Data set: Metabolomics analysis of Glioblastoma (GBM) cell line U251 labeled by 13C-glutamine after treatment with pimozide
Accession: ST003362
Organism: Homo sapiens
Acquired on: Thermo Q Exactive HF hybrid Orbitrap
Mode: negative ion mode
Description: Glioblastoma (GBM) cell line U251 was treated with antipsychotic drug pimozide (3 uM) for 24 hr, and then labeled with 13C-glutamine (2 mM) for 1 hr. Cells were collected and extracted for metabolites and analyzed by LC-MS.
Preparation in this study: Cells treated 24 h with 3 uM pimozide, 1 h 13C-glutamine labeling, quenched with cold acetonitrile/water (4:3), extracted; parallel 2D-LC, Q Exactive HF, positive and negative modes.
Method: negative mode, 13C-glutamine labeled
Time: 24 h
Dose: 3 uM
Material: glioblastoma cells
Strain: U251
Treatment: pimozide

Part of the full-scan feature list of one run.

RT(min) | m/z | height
22.20 | 189.921 | 3.3e5
22.20 | 142.929 | 2.8e5
22.21 | 119.924 | 2.4e5
22.22 | 61.988 | 1.8e6
22.24 | 222.830 | 3.7e5
22.24 | 224.827 | 3.0e5
22.24 | 100.961 | 2.2e5
22.24 | 187.873 | 3.9e5
22.24 | 219.862 | 3.5e5
22.24 | 177.845 | 3.2e5
22.24 | 232.859 | 1.7e5
22.24 | 213.873 | 2.3e5
22.26 | 191.866 | 5.0e5
22.26 | 267.847 | 4.1e5
22.26 | 221.842 | 3.0e5
22.26 | 189.869 | 9.9e5
22.27 | 219.845 | 4.0e5
22.27 | 197.902 | 2.5e5
22.27 | 265.850 | 5.3e5
22.27 | 225.897 | 7.9e5
22.27 | 68.996 | 2.5e5
22.28 | 187.861 | 1.5e6
22.28 | 189.858 | 9.1e5
22.28 | 141.868 | 2.9e5
22.29 | 214.880 | 2.5e5
22.32 | 135.971 | 2.9e5
22.32 | 138.860 | 2.3e5
22.33 | 197.890 | 3.8e5
22.34 | 258.915 | 2.5e5
22.39 | 204.956 | 2.5e5
22.40 | 128.975 | 1.4e6
22.41 | 182.903 | 1.9e5
22.41 | 184.900 | 1.7e5
22.45 | 143.939 | 3.9e5
22.46 | 336.858 | 7.2e5
22.46 | 350.874 | 1.9e5
22.46 | 337.410 | 1.7e5
22.48 | 188.933 | 5.3e5
22.48 | 326.830 | 2.4e5
22.48 | 187.929 | 8.9e5
22.48 | 180.900 | 6.0e5
22.48 | 160.954 | 4.4e5
22.48 | 136.910 | 2.9e5
22.49 | 144.943 | 2.9e5
22.50 | 191.931 | 3.4e5
22.50 | 204.944 | 1.3e6
22.50 | 102.949 | 1.1e6
22.50 | 308.863 | 2.7e5
22.51 | 126.881 | 7.3e5
22.51 | 128.878 | 4.5e5
22.53 | 152.978 | 7.1e5
22.56 | 170.871 | 7.8e5
22.56 | 199.898 | 4.1e5
22.56 | 172.868 | 4.8e5
22.56 | 307.855 | 2.7e5
22.57 | 209.927 | 3.9e5
22.58 | 178.958 | 1.8e5
22.63 | 249.941 | 4.1e5
22.63 | 235.926 | 1.6e6
22.63 | 207.931 | 1.3e6
22.71 | 102.976 | 1.0e6
22.77 | 172.937 | 2.8e5
